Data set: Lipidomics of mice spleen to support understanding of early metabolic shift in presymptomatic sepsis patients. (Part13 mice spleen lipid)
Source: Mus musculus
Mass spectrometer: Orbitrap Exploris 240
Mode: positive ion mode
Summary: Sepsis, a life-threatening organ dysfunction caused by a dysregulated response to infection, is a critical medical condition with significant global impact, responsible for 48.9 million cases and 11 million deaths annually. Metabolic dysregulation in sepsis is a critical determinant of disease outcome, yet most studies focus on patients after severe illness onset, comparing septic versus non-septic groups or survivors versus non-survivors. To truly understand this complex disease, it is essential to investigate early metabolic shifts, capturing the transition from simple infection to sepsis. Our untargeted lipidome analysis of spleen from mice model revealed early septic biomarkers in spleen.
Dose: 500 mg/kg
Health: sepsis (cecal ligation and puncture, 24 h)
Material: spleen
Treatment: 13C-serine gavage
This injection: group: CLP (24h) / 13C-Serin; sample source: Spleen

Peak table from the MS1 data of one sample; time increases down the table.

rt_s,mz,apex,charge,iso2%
271,857.615,6.4e5,1,19
271,842.579,3.6e5,-,-
272,843.600,8.3e5,1,19
272,714.250,5.7e5,1,44
273,376.313,3.2e6,2,-
273,823.604,1.2e6,1,16
273,836.201,3.8e5,-,-
273,751.619,3.6e6,1,12
273,412.306,5.8e5,2,-
273,501.390,5.1e5,-,-
273,838.198,3.6e5,1,-
274,202.078,2.7e6,1,-
274,299.062,1.6e6,1,12
274,297.082,1.1e6,1,10
274,654.210,9.1e5,1,41
274,203.086,5.1e5,-,-
275,862.560,5.6e5,1,21
275,633.092,5.6e5,1,-
275,736.543,5.2e5,1,-
275,626.180,4.3e5,1,-
275,838.560,3.5e5,1,-
275,778.210,5.1e5,1,-
276,554.442,4.4e6,1,9
276,658.439,1.4e6,1,15
276,585.349,6.2e5,1,-
277,806.243,1.2e6,1,56
277,832.511,7.2e5,1,-
277,630.407,5.5e5,1,-
277,834.274,3.6e5,1,60
278,743.174,7.2e5,-,-
278,744.175,6.0e5,1,30
278,490.232,5.3e5,1,23
281,888.575,6.5e5,1,17
281,900.559,4.1e5,1,-
283,535.169,6.5e5,-,-
285,803.244,4.3e6,-,-
285,745.192,4.4e6,1,-
285,429.089,4.3e6,-,-
285,779.137,3.9e6,-,-
285,268.978,3.7e6,-,-
285,430.089,3.0e6,-,-
285,761.210,2.8e6,-,-
285,223.064,2.6e6,-,-
286,285.010,3.7e6,-,-
286,519.139,3.4e6,1,-
286,297.082,2.9e6,-,-
286,281.051,2.0e6,-,-
286,415.036,1.5e6,-,-
287,817.259,4.6e6,-,-
287,389.112,4.5e6,-,-
287,779.325,4.2e6,-,-
287,503.108,4.0e6,1,-
287,790.247,3.3e6,1,-
287,431.086,2.2e6,-,-
287,308.025,1.9e6,-,-
287,225.043,3.3e6,-,-
287,801.159,2.6e6,-,-
287,227.022,2.0e6,-,-
288,809.261,2.9e6,-,-
289,792.246,1.3e6,-,-
290,703.214,2.0e6,-,-
290,612.163,1.2e6,-,-
291,912.197,1.1e6,1,69
291,573.126,6.8e5,-,-
291,828.553,6.1e5,-,-
292,838.560,2.0e6,1,20
292,751.620,1.9e6,1,-
292,376.314,1.2e6,2,-
292,588.454,4.4e5,-,-
294,608.465,4.9e5,1,-
295,791.212,3.5e6,-,-
295,792.210,3.1e6,1,23
295,788.196,4.5e5,1,-
296,745.154,3.5e6,1,54
296,783.110,2.1e6,1,65
296,818.239,8.0e5,1,72
296,804.226,7.8e5,1,67
297,790.211,4.6e6,-,-
297,864.574,1.4e6,1,18
297,430.653,4.1e5,-,-
298,696.483,7.4e5,1,-
298,752.546,7.1e5,1,-
298,645.476,1.1e6,2,-
299,864.232,5.2e5,-,-
299,866.232,3.7e5,1,-
300,624.255,7.1e5,1,34
301,519.139,3.4e6,1,32
301,503.108,1.5e6,1,32
301,596.223,5.0e5,-,-
301,754.538,4.6e5,-,-
301,686.182,4.2e5,1,46
303,878.570,1.5e6,1,17
303,865.233,3.9e5,-,-
304,818.243,6.7e5,1,-
305,912.197,5.4e5,1,89
306,566.212,1.1e6,1,33
306,822.146,7.9e5,1,70
307,429.373,1.5e6,1,11
307,972.164,9.4e5,1,79
307,469.365,7.0e5,1,-
307,448.391,5.3e5,1,-
307,675.543,4.6e5,1,-
307,1028.227,3.7e5,1,86
308,840.575,1.4e6,1,18
308,772.549,3.8e5,1,25
309,595.137,6.9e5,1,39
309,814.559,1.9e6,1,14
309,535.170,1.6e6,1,33
309,552.197,9.1e5,1,26
309,797.533,5.4e5,1,14
309,700.253,4.5e5,1,38
310,366.373,5.9e5,1,-
310,599.365,4.3e5,1,-
311,778.538,8.7e5,1,-
311,926.249,1.3e6,1,76
311,672.454,6.6e5,1,12
311,788.544,5.4e5,1,-
315,650.470,4.7e5,1,-
315,678.507,4.5e5,1,-
315,669.155,2.9e6,1,47
315,714.214,6.5e5,1,50
315,707.112,5.5e5,1,57
317,780.553,1.2e6,1,16
318,767.135,3.9e6,1,54
318,818.242,2.8e6,1,65
318,745.154,1.3e6,1,55
318,788.196,7.1e5,1,-
318,776.196,5.4e5,1,-
318,674.166,5.2e5,1,21
319,763.544,1.7e6,1,21
319,673.168,5.8e5,-,-
319,705.212,6.7e5,-,-
320,701.559,3.8e6,1,13
320,612.200,3.5e6,1,44
320,773.532,1.0e6,1,12
320,795.514,4.3e5,1,-
320,755.519,4.0e5,1,-
320,339.289,3.8e5,-,-
321,790.559,2.7e6,1,15
321,462.147,1.8e6,1,25
322,808.512,2.4e6,1,26
323,805.558,1.2e6,1,-
324,926.251,8.9e5,1,54
324,426.431,6.1e5,-,-
324,910.271,4.5e5,-,-
325,577.126,1.0e6,1,32
325,611.364,4.7e5,-,-
325,752.538,3.7e5,1,-
325,595.156,3.7e6,1,16
325,712.292,2.3e6,1,41
325,940.229,1.9e6,1,82
325,969.260,1.5e6,1,47
325,684.454,1.4e6,1,-
325,445.120,1.3e6,1,35
325,671.182,1.3e6,-,-
325,672.179,9.1e5,-,-
325,299.062,6.7e5,1,-
325,711.267,5.7e5,-,-
325,934.128,5.6e5,1,-
325,372.102,5.3e5,-,-
325,684.257,4.7e5,-,-
325,685.258,4.4e5,1,-
325,818.282,4.4e5,-,-
325,745.261,4.2e5,-,-
325,929.250,3.9e5,-,-
325,765.634,3.5e5,-,-
326,202.078,3.7e6,1,-
326,355.070,2.6e6,1,19
326,968.260,1.5e6,-,-
326,691.172,1.2e6,1,52
326,726.305,1.2e6,1,50
326,954.241,7.8e5,1,78
326,203.086,7.4e5,-,-
326,804.266,6.9e5,-,-
326,805.265,6.4e5,1,-
326,697.253,5.8e5,-,-
326,675.199,4.6e5,-,-
326,373.099,4.1e5,-,-
326,519.138,3.6e5,-,-
326,554.175,4.7e5,-,-
326,933.126,4.0e5,-,-
327,717.229,1.8e6,1,33
327,704.523,1.4e6,1,-
327,674.166,3.6e5,-,-
328,716.229,2.3e6,-,-
328,804.553,2.3e6,-,-
328,728.523,5.6e5,1,-
328,1000.267,3.6e5,1,87
329,744.260,5.1e5,-,-
330,880.584,6.5e5,1,17
330,837.620,5.7e5,1,-
331,730.246,4.3e5,-,-
332,876.560,2.9e6,1,17
332,834.528,1.3e6,1,20
332,859.533,7.8e5,1,-
332,973.164,5.4e5,1,55
332,972.164,5.0e5,-,-
332,881.515,4.7e5,1,15
332,599.503,4.4e5,1,-
332,1000.195,4.0e5,1,74
